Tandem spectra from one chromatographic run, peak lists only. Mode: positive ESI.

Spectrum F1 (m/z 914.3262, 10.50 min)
608.8585 : 5 | 609.8669 : 48 | 610.8745 : 55 | 611.8793 : 42 | 612.8854 : 24 |
613.8888 : 10 | 895.8669 : 3 | 914.3249 : 100

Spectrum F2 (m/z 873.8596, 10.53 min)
261.2242 : 4 | 263.2380 : 4 | 313.2766 : 4 | 549.4845 : 4 | 551.5020 : 3 |
552.5070 : 8 | 561.4862 : 5 | 563.5007 : 17 | 565.5175 : 12 | 573.4843 : 19 |
574.4899 : 32 | 575.5004 : 84 | 576.5076 : 100 | 577.5183 : 44 | 578.5214 : 29 |
589.5200 : 16 | 591.5326 : 5 | 599.5029 : 34 | 600.5059 : 84 | 601.5190 : 26 |
602.5219 : 17 | 603.5355 : 16 | 838.7385 : 4 | 856.7466 : 47 | 857.7563 : 4

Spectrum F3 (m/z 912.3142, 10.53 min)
203.1815 : 1 | 264.2711 : 2 | 269.2254 : 1 | 287.2399 : 2 | 565.5215 : 3 |
579.5373 : 3 | 589.5240 : 2 | 591.5347 : 20 | 593.5608 : 1 | 599.5045 : 1 |
606.8469 : 2 | 607.8511 : 26 | 608.8596 : 30 | 609.8666 : 26 | 610.8726 : 19 |
611.5041 : 3 | 611.8837 : 11 | 612.8868 : 9 | 613.5175 : 4 | 613.8847 : 2 |
614.6185 : 2 | 615.5266 : 1 | 625.5182 : 6 | 627.5347 : 1 | 639.5397 : 3 |
894.8586 : 18 | 895.7856 : 7 | 912.3143 : 100

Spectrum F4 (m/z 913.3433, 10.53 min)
264.2705 : 10 | 565.5191 : 3 | 591.5332 : 32 | 592.5399 : 21 | 607.8546 : 8 |
608.8604 : 79 | 609.8673 : 100 | 610.8729 : 84 | 611.5087 : 6 | 611.8726 : 65 |
612.8823 : 35 | 613.5206 : 6 | 613.8929 : 15 | 614.5178 : 7 | 614.6254 : 7 |
625.5190 : 9 | 626.5232 : 6 | 639.5370 : 5 | 640.5366 : 5 | 894.8691 : 32 |
895.7611 : 4 | 895.8680 : 21 | 896.7794 : 11

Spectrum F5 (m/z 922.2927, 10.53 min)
575.4949 : 1 | 577.5220 : 3 | 603.5374 : 1 | 611.8675 : 1 | 612.8940 : 1 |
613.8792 : 1 | 614.9017 : 1 | 615.8873 : 1 | 615.9152 : 1 | 616.9030 : 3 |
617.9084 : 2 | 623.5150 : 1 | 625.5352 : 1 | 649.5200 : 1 | 905.7595 : 1 |
919.4136 : 1 | 922.3022 : 100

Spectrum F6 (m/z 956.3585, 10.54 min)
59.0629 : 7 | 100.1131 : 17 | 939.7958 : 10 | 953.7901 : 5 | 956.3609 : 100

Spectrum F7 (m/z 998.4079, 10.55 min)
88.0768 : 4 | 100.1136 : 6 | 114.0943 : 2 | 116.1039 : 1 | 195.0293 : 2 |
195.0396 : 3 | 301.2097 : 1 | 445.1188 : 1 | 590.5309 : 1 | 602.5201 : 2 |
602.5438 : 2 | 603.5350 : 2 | 625.4999 : 2 | 625.5295 : 2 | 677.5546 : 10 |
677.6108 : 3 | 804.5471 : 4 | 868.7509 : 2 | 891.6035 : 1 | 930.7911 : 2 |
932.7707 : 2 | 939.8336 : 2 | 956.7825 : 7 | 980.8400 : 3 | 980.9663 : 2 |
981.6721 : 7 | 981.6923 : 1 | 998.4152 : 100

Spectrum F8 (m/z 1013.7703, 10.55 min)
116.9684 : 4 | 195.0362 : 80 | 855.7452 : 7 | 896.8745 : 3 | 906.7745 : 3 |
931.7738 : 43 | 955.7836 : 4 | 1013.7706 : 100

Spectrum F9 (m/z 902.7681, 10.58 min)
339.2885 : 4 | 340.2925 : 4 | 341.3011 : 3 | 552.5063 : 6 | 553.5104 : 5 |
577.5151 : 16 | 578.5215 : 33 | 579.5264 : 35 | 580.5383 : 6 | 581.5420 : 6 |
589.5162 : 3 | 599.4984 : 10 | 600.5050 : 33 | 601.5124 : 60 | 602.5215 : 66 |
603.5274 : 100 | 604.5380 : 53 | 605.5408 : 68 | 606.5497 : 23 | 607.5556 : 26 |
627.5352 : 7 | 628.5381 : 25 | 629.5394 : 34 | 867.7664 : 12 | 884.8746 : 5 |
885.7803 : 63 | 899.9065 : 5

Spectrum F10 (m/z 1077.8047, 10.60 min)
116.9672 : 3 | 195.0356 : 77 | 217.0175 : 3 | 577.5125 : 4 | 850.7758 : 5 |
882.7516 : 16 | 882.7883 : 7 | 883.7595 : 66 | 1077.8003 : 100

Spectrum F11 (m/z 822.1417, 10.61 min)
149.1351 : 5 | 163.1392 : 4 | 165.1644 : 5 | 203.1814 : 7 | 211.2042 : 5 |
229.1881 : 5 | 247.2430 : 6 | 257.2256 : 8 | 259.2440 : 10 | 265.2560 : 4 |
287.2722 : 11 | 369.3524 : 92 | 521.4466 : 23 | 521.4874 : 8 | 523.4713 : 51 |
524.4639 : 15 | 548.4669 : 8 | 548.5128 : 6 | 549.4420 : 6 | 549.4720 : 22 |
549.4894 : 100 | 551.5004 : 19 | 575.5020 : 8 | 575.5300 : 4 | 576.4852 : 8 |
577.5099 : 50 | 577.5443 : 23 | 603.5382 : 8

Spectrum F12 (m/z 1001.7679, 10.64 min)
116.9690 : 5 | 195.0363 : 100 | 577.5041 : 3 | 604.5271 : 4 | 633.4864 : 4 |
807.5577 : 4 | 881.7701 : 4 | 941.7548 : 9 | 984.7197 : 3 | 1001.7573 : 62

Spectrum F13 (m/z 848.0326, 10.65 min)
263.2488 : 8 | 313.2771 : 10 | 545.4659 : 7 | 547.4714 : 27 | 548.4724 : 41 |
549.4839 : 89 | 549.5243 : 11 | 550.4906 : 75 | 551.5060 : 39 | 552.5017 : 18 |
565.5046 : 11 | 573.4882 : 34 | 574.4879 : 47 | 574.5936 : 35 | 575.4985 : 100 |
576.5004 : 49 | 576.5311 : 9 | 576.5834 : 8 | 577.4929 : 9 | 577.5166 : 17 |
577.5399 : 13 | 578.5226 : 22 | 601.5212 : 18 | 602.5247 : 39 | 603.4969 : 7 |
603.5217 : 10 | 830.7098 : 13 | 831.7802 : 10

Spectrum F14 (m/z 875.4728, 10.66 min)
429.3712 : 4 | 575.5024 : 57 | 576.5034 : 87 | 577.5153 : 59 | 578.5185 : 85 |
601.5157 : 57 | 602.5197 : 100 | 603.5330 : 12 | 604.5362 : 9 | 855.7268 : 3 |
858.7510 : 13

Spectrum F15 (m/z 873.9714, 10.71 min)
252.2730 : 7 | 261.2169 : 4 | 263.2426 : 5 | 313.2766 : 5 | 550.4960 : 4 |
552.5038 : 3 | 573.4652 : 6 | 573.4953 : 11 | 574.4919 : 26 | 574.5935 : 31 |
575.5061 : 45 | 576.5058 : 100 | 577.5217 : 21 | 578.5194 : 27 | 591.5219 : 6 |
591.5452 : 5 | 599.5027 : 37 | 600.4998 : 92 | 600.6026 : 7 | 600.6297 : 5 |
601.5139 : 23 | 602.5243 : 17 | 602.5606 : 4 | 602.6213 : 3 | 856.7404 : 52 |
856.8282 : 9 | 870.9435 : 4 | 871.0002 : 5

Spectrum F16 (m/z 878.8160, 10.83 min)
239.2372 : 5 | 265.2530 : 7 | 267.2686 : 4 | 341.3050 : 3 | 551.5024 : 12 |
575.6722 : 3 | 577.5134 : 90 | 578.5272 : 4 | 579.0912 : 8 | 579.5282 : 81 |
580.5480 : 4 | 581.1130 : 6 | 603.6140 : 3 | 605.5445 : 100 | 607.1605 : 8 |
607.5509 : 9 | 861.7870 : 11 | 875.9999 : 7 | 878.8080 : 53

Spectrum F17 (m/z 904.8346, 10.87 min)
265.2526 : 8 | 339.2895 : 4 | 341.3051 : 4 | 575.5023 : 5 | 577.5163 : 28 |
579.5326 : 4 | 601.6042 : 3 | 603.5285 : 89 | 605.1420 : 7 | 605.5433 : 100 |
606.5855 : 6 | 606.9520 : 7 | 607.1580 : 9 | 607.3551 : 5 | 607.5579 : 23 |
631.5620 : 31 | 887.8024 : 21 | 901.9304 : 7 | 904.8223 : 54

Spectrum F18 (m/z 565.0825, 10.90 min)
116.9687 : 4 | 195.0362 : 28 | 268.9484 : 3 | 310.9981 : 5 | 329.0078 : 13 |
353.0447 : 3 | 371.0551 : 100 | 565.0803 : 8

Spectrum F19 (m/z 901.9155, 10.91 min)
252.2693 : 5 | 565.5200 : 9 | 577.5151 : 3 | 578.5230 : 5 | 579.5309 : 10 |
580.5445 : 3 | 593.5483 : 9 | 599.5057 : 6 | 600.5074 : 13 | 600.6057 : 7 |
601.5175 : 47 | 602.5194 : 100 | 602.6210 : 55 | 603.5342 : 33 | 604.5333 : 66 |
606.5583 : 5 | 627.5280 : 5 | 628.5356 : 8 | 884.7714 : 25 | 884.8707 : 17

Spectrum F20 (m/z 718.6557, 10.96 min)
161.1330 : 6 | 184.0748 : 6 | 233.2250 : 4 | 369.3512 : 100 | 397.3753 : 5 |
397.3978 : 4 | 577.5311 : 5 | 718.6531 : 17

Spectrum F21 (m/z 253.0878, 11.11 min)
59.0635 : 46 | 88.9381 : 3 | 114.9533 : 3 | 116.9691 : 86 | 134.9790 : 7 |
152.9899 : 3 | 195.0372 : 100 | 253.0912 : 10

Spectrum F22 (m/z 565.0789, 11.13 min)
195.0356 : 25 | 268.9502 : 3 | 310.9991 : 5 | 329.0100 : 11 | 353.0432 : 4 |
371.0545 : 100 | 565.0842 : 9

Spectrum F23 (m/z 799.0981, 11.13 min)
217.0186 : 56 | 411.0475 : 100 | 587.0693 : 5 | 605.0745 : 35 | 799.1097 : 17

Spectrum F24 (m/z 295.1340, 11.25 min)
116.9685 : 55 | 134.9787 : 7 | 195.0363 : 100 | 237.0834 : 97

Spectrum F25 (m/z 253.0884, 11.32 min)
59.0633 : 41 | 88.9380 : 3 | 116.9688 : 77 | 134.9793 : 6 | 193.0044 : 3 |
195.0365 : 100 | 253.0905 : 9

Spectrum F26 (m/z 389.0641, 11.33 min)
116.9683 : 26 | 134.9790 : 4 | 195.0364 : 100 | 371.0545 : 22 | 389.0672 : 8

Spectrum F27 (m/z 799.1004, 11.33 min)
217.0177 : 56 | 393.0347 : 3 | 411.0462 : 100 | 587.0591 : 4 | 605.0722 : 32 |
799.1057 : 17

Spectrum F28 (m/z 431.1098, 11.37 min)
116.9681 : 19 | 134.9790 : 3 | 195.0363 : 76 | 237.0843 : 100 | 431.1154 : 8

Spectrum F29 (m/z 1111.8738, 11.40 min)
116.9687 : 6 | 195.0363 : 85 | 369.3444 : 4 | 812.7807 : 6 | 840.8066 : 3 |
883.8052 : 3 | 916.8137 : 5 | 965.8363 : 11 | 966.8383 : 7 | 993.8956 : 3 |
1060.7815 : 8 | 1076.7870 : 3 | 1094.9899 : 8 | 1095.0403 : 7 | 1095.0646 : 4 |
1111.8735 : 100

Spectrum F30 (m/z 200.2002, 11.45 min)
54.9894 : 6 | 71.9542 : 5 | 72.0474 : 4 | 86.0980 : 3 | 98.9761 : 88 |
114.0914 : 12 | 116.9893 : 4 | 140.0017 : 17 | 158.1528 : 3 | 158.9983 : 12 |
159.0340 : 12 | 183.0697 : 3 | 200.1999 : 100

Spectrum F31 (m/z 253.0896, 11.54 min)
59.0633 : 45 | 88.9375 : 3 | 116.9685 : 79 | 134.9786 : 6 | 152.9892 : 3 |
195.0364 : 100 | 253.0900 : 11

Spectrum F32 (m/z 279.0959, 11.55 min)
98.9760 : 89 | 149.0230 : 40 | 158.0123 : 6 | 158.9968 : 63 | 159.0324 : 37 |
173.0514 : 4 | 177.0069 : 6 | 177.0433 : 4 | 201.0467 : 45 | 205.0843 : 4 |
219.0200 : 4 | 219.0539 : 18 | 219.0874 : 7 | 279.0939 : 100

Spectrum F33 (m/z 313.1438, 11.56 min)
59.0626 : 6 | 91.0554 : 77 | 105.0274 : 10 | 149.0230 : 100 | 187.0288 : 4 |
205.0838 : 25 | 222.1192 : 5 | 226.9863 : 9 | 244.9564 : 5 | 252.9708 : 5 |
255.0957 : 3 | 266.0856 : 3 | 267.0898 : 8 | 269.0327 : 14 | 295.0841 : 24 |
296.2036 : 5 | 296.2445 : 3 | 313.1417 : 17

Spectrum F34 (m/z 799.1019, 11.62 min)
217.0180 : 61 | 411.0466 : 100 | 587.0634 : 4 | 605.0734 : 33 | 799.1030 : 18

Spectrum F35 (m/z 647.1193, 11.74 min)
217.0181 : 48 | 259.0648 : 95 | 411.0503 : 19 | 453.0936 : 100 | 647.1108 : 5

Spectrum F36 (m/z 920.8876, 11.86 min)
369.3511 : 9 | 549.4841 : 3 | 551.5068 : 4 | 577.5170 : 13 | 619.6053 : 8 |
621.6149 : 74 | 647.6344 : 100 | 649.6515 : 9 | 675.6644 : 6 | 903.8636 : 12 |
920.8783 : 99

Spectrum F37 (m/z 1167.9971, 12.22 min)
429.3729 : 100 | 445.3668 : 40 | 503.4212 : 5 | 1167.9966 : 84

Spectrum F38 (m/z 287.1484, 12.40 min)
59.0625 : 43 | 104.9928 : 28 | 106.9648 : 19 | 108.9087 : 9 | 110.9065 : 9 |
113.0607 : 24 | 116.9681 : 100 | 141.9504 : 10 | 146.9122 : 27 | 150.9543 : 16 |
152.9483 : 17 | 166.9677 : 13 | 166.9898 : 15 | 182.9686 : 14 | 193.0048 : 18 |
194.9999 : 24 | 204.9520 : 12 | 226.9676 : 10 | 227.0194 : 20 | 227.0401 : 40 |
228.9196 : 14 | 252.2063 : 30 | 252.9737 : 12 | 269.0215 : 10 | 269.1526 : 17 |
270.2132 : 56 | 270.2435 : 26 | 270.2781 : 82

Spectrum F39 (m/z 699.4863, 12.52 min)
309.1339 : 1 | 426.3162 : 1 | 579.5334 : 26 | 595.1798 : 1 | 601.5173 : 26 |
639.1502 : 2 | 639.1890 : 1 | 664.6192 : 1 | 699.4935 : 100

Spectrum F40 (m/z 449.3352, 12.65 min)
59.0629 : 100 | 116.9683 : 8 | 195.0356 : 30 | 196.0380 : 8 | 197.0392 : 9 |
217.0160 : 4 | 232.9753 : 3 | 232.9871 : 4 | 239.0005 : 8 | 253.0922 : 5 |
254.0895 : 6 | 254.9734 : 7 | 255.0981 : 9 | 272.9817 : 4 | 278.9939 : 4 |
293.0093 : 4 | 344.9848 : 4 | 361.0365 : 8 | 368.3410 : 6 | 373.0522 : 5 |
387.0894 : 12 | 388.9433 : 5 | 388.9743 : 9 | 389.0166 : 5 | 405.0266 : 5 |
432.3226 : 3

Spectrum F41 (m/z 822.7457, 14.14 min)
521.4600 : 1 | 523.4716 : 16 | 524.4669 : 1 | 535.4734 : 2 | 537.4886 : 2 |
549.4854 : 38 | 551.5020 : 19 | 563.5010 : 4 | 577.5156 : 15 | 658.9797 : 1 |
759.4324 : 1 | 822.7502 : 100

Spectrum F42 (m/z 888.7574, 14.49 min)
59.0628 : 41 | 217.0148 : 12 | 589.5203 : 100 | 591.5293 : 28 | 591.5486 : 15 |
601.5086 : 26 | 601.5345 : 16 | 603.5526 : 21 | 743.4522 : 23 | 806.5500 : 12 |
806.5621 : 30 | 828.4521 : 73 | 828.8998 : 46 | 871.7380 : 56

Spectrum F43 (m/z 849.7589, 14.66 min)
59.0634 : 2 | 549.4714 : 2 | 549.4911 : 6 | 550.4921 : 14 | 551.4976 : 3 |
552.5078 : 6 | 575.5062 : 9 | 576.5084 : 22 | 577.5172 : 5 | 578.5211 : 11 |
603.5372 : 1 | 604.5311 : 3 | 724.3554 : 1 | 754.3984 : 1 | 789.4672 : 1 |
849.7668 : 100

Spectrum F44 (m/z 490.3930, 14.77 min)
55.0549 : 2 | 59.0631 : 2 | 83.0863 : 3 | 100.1134 : 41 | 116.9696 : 8 |
195.0371 : 37 | 196.0408 : 16 | 217.0144 : 7 | 237.0827 : 43 | 238.0870 : 51 |
253.0977 : 3 | 295.1399 : 2 | 296.1394 : 14 | 296.1940 : 2 | 342.0238 : 3 |
360.0334 : 2 | 385.9439 : 6 | 391.2731 : 2 | 405.0734 : 3 | 427.0012 : 5 |
429.9832 : 7 | 430.0143 : 6 | 430.0352 : 6 | 432.1126 : 9 | 432.2630 : 3 |
455.3404 : 11 | 473.3183 : 3 | 490.3938 : 100

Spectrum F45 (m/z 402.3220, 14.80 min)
59.0617 : 15 | 128.9521 : 13 | 154.9315 : 14 | 214.9517 : 16 | 217.0191 : 15 |
237.9680 : 24 | 239.0009 : 21 | 256.9663 : 88 | 257.0007 : 13 | 259.0688 : 20 |
260.0710 : 17 | 281.9600 : 54 | 283.2602 : 20 | 295.9870 : 12 | 297.9662 : 15 |
299.9769 : 19 | 317.2000 : 14 | 341.9464 : 86 | 341.9779 : 16 | 342.0849 : 26 |
342.9559 : 17 | 344.1046 : 13 | 367.3069 : 13 | 384.3274 : 13 | 384.3484 : 13 |
385.2013 : 18 | 385.2987 : 100 | 385.3444 : 17

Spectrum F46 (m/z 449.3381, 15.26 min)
59.0628 : 58 | 116.9700 : 3 | 195.0355 : 15 | 196.0446 : 3 | 197.0453 : 2 |
217.0171 : 2 | 232.9843 : 6 | 239.0016 : 5 | 254.9957 : 4 | 255.0982 : 6 |
272.9686 : 3 | 284.9109 : 3 | 293.0057 : 7 | 300.9775 : 2 | 318.9910 : 3 |
344.9988 : 5 | 361.0276 : 4 | 361.0439 : 3 | 373.0650 : 3 | 387.0889 : 5 |
388.9340 : 3 | 388.9544 : 3 | 388.9772 : 3 | 388.9973 : 2 | 389.0528 : 4 |
431.0178 : 2 | 449.3430 : 100

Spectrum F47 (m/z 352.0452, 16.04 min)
146.8739 : 18 | 148.8889 : 22 | 195.0381 : 5 | 232.9827 : 100 | 247.9871 : 3 |
250.9933 : 18 | 291.9506 : 3 | 292.0184 : 7 | 293.0046 : 61 | 311.0132 : 9 |
335.2776 : 4

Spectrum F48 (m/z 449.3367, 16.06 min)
59.0626 : 75 | 116.9680 : 7 | 195.0357 : 18 | 196.0420 : 6 | 197.0372 : 6 |
232.9855 : 8 | 238.9999 : 6 | 255.0962 : 7 | 262.9917 : 5 | 268.9478 : 9 |
272.9767 : 5 | 293.0047 : 11 | 328.9547 : 5 | 344.9552 : 6 | 345.0062 : 9 |
353.0483 : 5 | 361.0379 : 5 | 363.9727 : 5 | 364.1196 : 4 | 367.1186 : 8 |
368.3407 : 6 | 387.0896 : 6 | 388.9604 : 6 | 388.9978 : 5 | 389.0191 : 5 |
389.1410 : 8 | 414.3232 : 5 | 449.3411 : 100

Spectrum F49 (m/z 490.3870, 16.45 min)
55.0555 : 2 | 59.0621 : 3 | 89.0597 : 2 | 100.1130 : 53 | 116.9684 : 11 |
149.0256 : 2 | 195.0360 : 54 | 196.0392 : 24 | 237.0829 : 75 | 238.0863 : 63 |
254.0923 : 3 | 257.0415 : 2 | 295.1313 : 8 | 296.1418 : 25 | 296.1829 : 2 |
342.0187 : 5 | 385.9771 : 4 | 395.2251 : 4 | 429.9561 : 3 | 430.0067 : 3 |
432.1115 : 14 | 455.3243 : 3 | 455.3443 : 10 | 473.2884 : 4 | 473.3238 : 3 |
490.3861 : 100

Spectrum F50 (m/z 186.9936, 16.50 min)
85.9470 : 5 | 104.9928 : 100 | 123.0797 : 4 | 127.9564 : 29 | 169.0932 : 3 |
169.9661 : 38 | 186.9949 : 28

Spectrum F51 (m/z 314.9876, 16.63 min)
59.0625 : 7 | 91.0554 : 4 | 98.9767 : 12 | 128.9531 : 4 | 150.9724 : 4 |
159.0322 : 8 | 194.9568 : 9 | 194.9789 : 5 | 195.0006 : 6 | 198.8483 : 4 |
219.0913 : 5 | 220.1306 : 5 | 227.0218 : 9 | 232.9637 : 5 | 232.9958 : 17 |
242.1906 : 7 | 254.9692 : 13 | 254.9873 : 7 | 255.0023 : 10 | 255.0566 : 5 |
255.1600 : 4 | 256.9655 : 38 | 273.0089 : 4 | 279.2317 : 5 | 280.2359 : 11 |
284.9613 : 4 | 298.2671 : 8 | 314.9888 : 100

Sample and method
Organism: Homo sapiens
Clinical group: bipolar disorder (type I)
Method: positive mode QTOF
Material: fasted plasma
Data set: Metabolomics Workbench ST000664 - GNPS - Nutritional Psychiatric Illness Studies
